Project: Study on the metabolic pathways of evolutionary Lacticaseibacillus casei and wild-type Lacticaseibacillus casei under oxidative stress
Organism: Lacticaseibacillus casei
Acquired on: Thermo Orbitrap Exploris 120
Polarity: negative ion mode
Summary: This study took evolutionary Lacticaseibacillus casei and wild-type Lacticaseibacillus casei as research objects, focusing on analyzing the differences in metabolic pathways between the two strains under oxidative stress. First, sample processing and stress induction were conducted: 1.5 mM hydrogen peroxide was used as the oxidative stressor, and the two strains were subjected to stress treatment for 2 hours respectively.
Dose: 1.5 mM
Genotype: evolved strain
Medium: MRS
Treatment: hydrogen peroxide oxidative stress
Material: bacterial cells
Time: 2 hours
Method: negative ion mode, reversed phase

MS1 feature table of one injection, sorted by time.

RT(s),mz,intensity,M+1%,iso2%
187,464.193,5.6e5,-,-
187,258.146,2.8e6,12,-
187,624.300,2.0e6,36,-
187,557.257,8.5e5,30,-
187,893.900,5.2e5,113,-
187,849.376,4.8e5,82,-
187,366.167,4.3e5,-,-
187,582.253,3.4e6,27,-
187,826.359,2.0e6,41,13
187,640.295,1.8e6,32,-
187,611.317,1.6e6,29,-
187,259.130,1.0e6,-,-
187,300.193,6.0e5,-,-
187,201.125,5.0e5,-,-
187,501.164,4.9e5,41,-
188,355.162,1.8e6,16,-
188,750.306,7.7e5,36,-
188,357.251,6.8e5,-,-
188,752.359,6.0e5,-,-
188,314.136,5.9e5,-,-
188,875.429,5.9e5,48,-
188,602.280,5.6e5,-,-
188,865.886,5.4e5,91,-
188,815.835,4.6e5,103,-
188,394.162,7.9e5,36,-
188,403.184,7.6e5,20,-
188,667.342,6.5e5,33,-
188,371.193,5.7e5,-,-
188,332.146,4.6e5,-,-
188,901.901,4.3e5,110,-
188,680.794,4.2e5,74,-
188,456.174,1.2e6,21,-
188,374.173,9.2e5,21,-
188,293.151,7.5e5,-,-
188,600.300,6.8e5,-,-
188,792.833,6.2e5,98,-
188,449.204,6.0e5,-,-
188,727.327,5.2e5,-,-
189,330.167,2.0e6,-,-
189,302.172,1.5e6,19,-
189,263.081,1.0e6,-,-
189,753.236,1.0e6,33,-
189,372.214,7.7e5,-,-
189,387.189,7.7e5,-,-
189,568.238,6.1e5,-,-
189,775.349,6.0e5,72,-
189,540.229,5.9e5,-,-
189,535.227,5.8e5,-,-
189,314.172,5.7e5,-,-
189,512.273,4.8e5,-,-
189,989.436,4.5e5,47,-
189,288.157,1.8e6,11,-
189,320.162,1.5e6,20,-
189,183.114,1.0e6,-,-
189,161.082,9.5e5,-,-
189,389.193,7.6e5,-,-
189,610.248,7.2e5,-,-
189,324.131,7.0e5,-,-
189,431.195,6.7e5,-,-
189,334.141,6.1e5,-,-
189,515.247,5.4e5,-,-
189,736.364,5.3e5,47,-
189,551.688,2.9e6,45,-
189,682.258,2.2e6,34,-
189,373.209,1.0e6,-,-
189,788.848,6.4e5,87,-
189,332.183,5.8e5,-,-
189,498.257,5.0e5,-,-
189,902.894,4.4e5,-,-
189,873.882,4.2e5,102,-
189,226.120,4.2e5,-,-
189,841.378,2.7e6,91,-
189,378.167,1.4e6,23,-
189,460.205,9.1e5,46,-
189,420.142,9.1e5,-,-
189,292.130,8.2e5,-,-
189,541.227,7.9e5,-,-
189,629.279,7.5e5,40,-
189,552.243,7.2e5,-,-
189,560.260,6.0e5,-,-
189,660.313,5.1e5,-,-
189,837.412,4.4e5,43,-
189,273.109,4.2e5,-,-
190,762.350,3.0e6,44,14
190,341.183,2.6e6,14,-
190,638.280,2.2e6,36,-
190,251.104,1.2e6,-,-
190,470.190,1.0e6,16,-
190,470.262,8.9e5,-,-
190,235.109,8.1e5,-,-
190,265.119,5.5e5,-,-
190,728.362,5.5e5,-,-
190,668.290,5.1e5,62,-
190,316.152,2.9e6,15,-
190,965.471,2.2e6,55,16
190,426.236,1.8e6,26,-
190,342.131,1.4e6,16,-
190,855.386,8.5e5,46,-
190,412.184,7.7e5,-,-
190,484.206,6.5e5,-,-
190,459.247,5.9e5,-,-
190,634.248,5.3e5,36,-
190,589.260,4.5e5,71,-
190,835.359,1.0e6,41,-
190,385.173,9.3e5,-,-
190,993.467,5.5e5,86,-
190,290.088,4.7e5,-,-
190,959.424,4.2e5,67,-
191,388.173,2.3e6,16,-
191,409.246,2.0e6,26,-
191,937.913,1.4e6,130,-
191,336.120,1.0e6,-,-
191,679.306,8.6e5,34,-
191,697.317,7.4e5,29,-
191,386.204,5.9e5,-,-
191,612.300,5.4e5,-,-
191,815.369,4.2e5,40,-
191,569.258,2.5e6,34,16
191,278.115,1.2e6,-,-
191,389.073,1.0e6,-,-
191,457.229,9.7e5,-,-
191,316.188,6.5e5,-,-
191,408.141,6.4e5,-,-
191,881.401,6.1e5,71,-
191,502.216,2.7e6,23,-
191,784.349,1.7e6,39,-
191,469.242,1.1e6,-,-
191,556.262,1.1e6,-,-
191,577.227,9.6e5,24,-
191,807.402,8.2e5,-,-
191,431.179,7.3e5,-,-
191,360.178,7.0e5,-,-
191,682.354,6.0e5,-,-
191,393.141,5.8e5,-,-
191,344.219,5.4e5,-,-
191,587.268,4.4e5,-,-
191,809.878,4.1e5,85,-
191,484.241,2.0e6,26,-
191,344.183,1.6e6,12,-
191,366.131,1.5e6,20,-
191,829.370,1.4e6,45,-
191,260.104,1.2e6,-,-
191,920.413,1.0e6,46,-
191,427.220,9.6e5,-,-
191,710.349,8.5e5,-,-
191,584.302,6.0e5,-,-
191,622.322,4.7e5,32,-
192,543.243,1.1e6,22,-
192,711.330,1.1e6,38,-
192,298.141,1.0e6,-,-
192,903.386,9.8e5,57,23
192,308.125,7.0e5,-,-
192,449.204,3.3e6,23,-
192,369.178,2.6e6,17,-
192,328.152,2.4e6,18,-
192,259.130,2.0e6,14,-
192,632.269,1.2e6,40,-
192,671.302,1.1e6,33,-
192,293.114,6.8e5,-,-
192,391.209,5.9e5,-,-
192,372.141,4.8e5,-,-
192,358.198,4.6e5,-,-
192,500.236,4.4e5,-,-
192,401.240,4.2e5,-,-
192,376.188,1.3e6,22,-
192,978.455,7.8e5,50,-
192,555.278,6.4e5,-,-
192,387.225,6.2e5,-,-
192,542.214,5.3e5,54,-
192,651.255,5.0e5,38,-
192,526.216,4.8e5,-,-
192,559.685,4.7e5,-,-
192,293.151,4.3e5,-,-
193,608.306,1.4e6,36,-
193,628.293,1.1e6,31,-
193,664.268,9.7e5,29,-
193,322.141,6.3e5,-,-
193,783.353,5.5e5,-,-
193,560.239,5.4e5,51,-
193,604.247,1.8e6,34,-
193,470.226,1.5e6,25,-
193,885.902,1.3e6,91,-
193,627.311,7.5e5,-,-
193,598.284,6.5e5,-,-
193,544.265,5.2e5,37,-
193,808.387,4.4e5,-,-
193,445.195,4.4e5,-,-
193,72.807,4.2e5,-,-
193,541.262,1.9e6,27,-
193,786.366,9.7e5,41,-
193,735.225,8.0e5,34,-
193,397.246,5.4e5,-,-
193,393.189,4.3e5,-,-
193,279.099,2.2e6,14,-
193,229.156,1.6e6,-,-
193,604.277,1.4e6,32,-
193,693.322,1.3e6,37,28
193,261.088,1.2e6,16,-
193,343.199,9.9e5,-,-
193,372.214,9.5e5,-,-
193,718.820,8.0e5,68,-
193,274.120,7.3e5,-,-
193,729.343,5.8e5,30,-
193,685.314,5.6e5,-,-
193,712.307,5.5e5,69,-
193,601.302,4.8e5,-,-
193,862.860,4.5e5,77,-
193,744.716,4.4e5,63,-
194,527.247,8.2e5,-,-
194,443.193,6.7e5,-,-
194,483.257,5.8e5,-,-
194,201.125,5.7e5,-,-
194,431.215,4.6e5,-,-
194,388.155,4.5e5,-,-
194,691.235,3.1e6,33,8
194,356.146,2.7e6,19,-
194,456.246,2.2e6,19,-
194,474.221,1.2e6,-,-
194,550.250,7.1e5,49,-
194,691.306,6.8e5,42,-
194,556.275,6.0e5,-,-
194,596.272,5.8e5,54,-
194,600.300,4.6e5,-,-
194,612.264,4.5e5,-,-
194,495.223,9.9e5,23,-
194,454.231,9.2e5,22,-
194,614.352,6.9e5,39,-
194,365.157,5.3e5,-,-
194,459.210,5.0e5,-,-
194,677.363,4.6e5,45,-
194,355.199,2.3e6,19,-
194,369.214,2.3e6,16,-
194,509.273,2.3e6,29,-
194,633.290,2.1e6,39,-
194,608.224,8.9e5,26,-
194,156.103,6.8e5,-,-
194,754.377,5.6e5,-,-
194,778.344,5.6e5,36,-
194,802.865,4.5e5,83,-
195,569.294,3.0e6,31,8
195,884.402,2.6e6,52,-
195,222.077,2.3e6,11,-
195,158.082,1.8e6,-,-
195,314.172,6.0e5,-,-
195,553.300,5.0e5,-,-
195,246.135,1.0e6,-,-
195,809.878,8.7e5,74,-
195,209.046,7.7e5,-,-
195,679.342,6.6e5,31,-
195,866.377,6.5e5,86,-
195,320.162,4.8e5,-,-
195,901.907,4.4e5,-,-
195,804.364,4.1e5,-,-
195,284.162,2.0e6,12,-
195,350.136,1.2e6,17,-
195,552.232,1.0e6,29,-
195,284.125,8.7e5,-,-
195,656.363,5.1e5,35,-
195,344.219,4.9e5,-,-
195,437.179,4.7e5,-,-
195,710.823,4.3e5,-,-
196,812.381,1.1e6,43,-
196,407.157,8.1e5,22,-
196,457.194,6.9e5,-,-
196,380.146,6.4e5,-,-
196,292.130,6.2e5,-,-
196,663.300,1.6e6,39,-
196,751.328,7.5e5,39,-
196,293.151,4.9e5,-,-
196,509.238,4.6e5,-,-
196,640.296,3.4e6,32,-
196,369.178,1.5e6,19,-
196,364.128,1.4e6,-,-
196,303.062,1.4e6,17,-
196,844.866,1.3e6,60,-
196,499.216,8.7e5,20,-
196,934.466,8.5e5,46,-
196,780.852,7.2e5,73,-
196,657.273,4.9e5,87,-
196,366.125,4.6e5,-,-
196,501.184,4.5e5,-,-
196,71.368,4.1e5,-,-
196,596.305,1.5e6,29,-
196,298.177,1.1e6,17,-
196,385.209,1.0e6,17,-
196,336.120,1.0e6,-,-
196,585.254,7.7e5,21,-
196,457.242,6.3e5,-,-
196,719.305,4.9e5,58,-
196,74.705,4.6e5,-,-
197,997.460,1.5e6,49,14
197,513.268,8.0e5,21,-
197,864.461,6.9e5,58,-
197,413.204,6.4e5,-,-
197,397.221,5.3e5,-,-
197,840.887,4.3e5,90,-
197,472.242,2.8e6,22,-
197,638.280,1.8e6,51,-
197,426.199,1.2e6,19,-
197,833.419,1.1e6,47,-
197,954.459,8.5e5,47,-
197,89.027,5.9e5,-,-
197,900.951,5.2e5,99,-
197,78.146,4.4e5,-,-
197,710.349,4.3e5,-,-
197,371.194,4.3e5,-,-
197,580.310,3.2e6,33,6
197,776.396,1.6e6,41,-
197,829.387,9.0e5,-,-
197,365.157,8.2e5,-,-
197,498.221,5.5e5,-,-
197,470.261,5.2e5,-,-
197,539.248,5.2e5,-,-
197,263.141,4.7e5,-,-
197,729.395,4.4e5,40,-
198,872.439,3.5e6,86,-
198,877.444,2.7e6,49,16
198,216.088,1.0e6,-,-
198,371.266,6.4e5,-,-
198,594.326,5.5e5,-,-
198,523.253,5.0e5,-,-
198,656.290,4.9e5,-,-
198,326.209,1.9e6,17,-
198,343.199,1.7e6,15,-
198,628.311,1.2e6,45,-
198,514.216,9.4e5,24,-
198,308.135,7.0e5,-,-
198,551.284,6.1e5,30,-
198,566.259,5.0e5,-,-
198,438.236,4.7e5,-,-
198,567.241,4.6e5,-,-
198,315.066,4.5e5,-,-
198,451.147,2.2e6,23,13
198,667.343,2.2e6,39,-
198,738.380,1.4e6,39,-
198,448.230,1.2e6,18,-
198,314.209,1.2e6,18,-
198,667.306,7.7e5,-,-
198,622.321,5.9e5,38,-
198,600.265,4.9e5,-,-
198,403.173,4.8e5,-,-
198,741.342,1.4e6,36,-
198,683.371,1.4e6,31,-
198,240.136,1.1e6,-,-
198,716.349,8.6e5,28,45
198,754.339,7.1e5,44,29
198,801.894,5.9e5,66,-
198,867.424,5.7e5,42,-
198,350.172,5.6e5,-,-
198,796.386,5.5e5,46,-
198,901.404,5.3e5,56,-
198,411.189,4.1e5,-,-
199,381.178,2.8e6,20,-
199,440.252,2.0e6,21,-
199,722.301,1.6e6,37,11
199,342.167,1.6e6,16,-
199,455.098,8.9e5,19,-
199,571.274,7.0e5,-,-
199,429.199,6.9e5,-,-
199,989.508,5.7e5,53,-
199,215.104,5.7e5,-,-
199,717.836,5.1e5,76,-
199,399.225,4.8e5,-,-
199,293.115,3.0e6,16,-
199,862.444,2.9e6,41,-
199,452.216,2.1e6,-,-
199,836.869,6.8e5,89,-
199,517.242,6.8e5,-,-
199,995.955,6.6e5,107,-
199,290.115,5.8e5,-,-
199,771.373,5.6e5,-,-
199,444.246,5.2e5,-,-
199,213.088,4.3e5,-,-
199,341.147,4.3e5,-,-
199,528.232,4.3e5,-,-
199,425.205,2.6e6,-,-
199,322.154,1.6e6,14,-
199,447.225,9.1e5,-,-
199,456.210,7.2e5,-,-
199,853.408,6.5e5,42,-
199,334.118,4.7e5,-,-
199,573.361,4.7e5,-,-
199,358.162,4.5e5,-,-
200,298.141,3.4e6,11,-
200,624.337,1.8e6,31,-
200,553.263,6.5e5,34,-
200,556.226,5.2e5,-,-
200,452.250,4.4e5,-,-
200,322.115,1.1e6,14,-
200,810.402,9.7e5,48,-
200,740.359,9.7e5,-,-
200,651.256,8.7e5,38,-
200,314.136,8.4e5,-,-
200,714.332,8.0e5,-,-
200,689.291,6.9e5,32,-
200,324.157,3.0e6,18,-
200,546.735,2.4e6,66,-
200,243.172,1.5e6,12,-
200,284.125,1.2e6,-,-
200,786.401,8.7e5,-,-
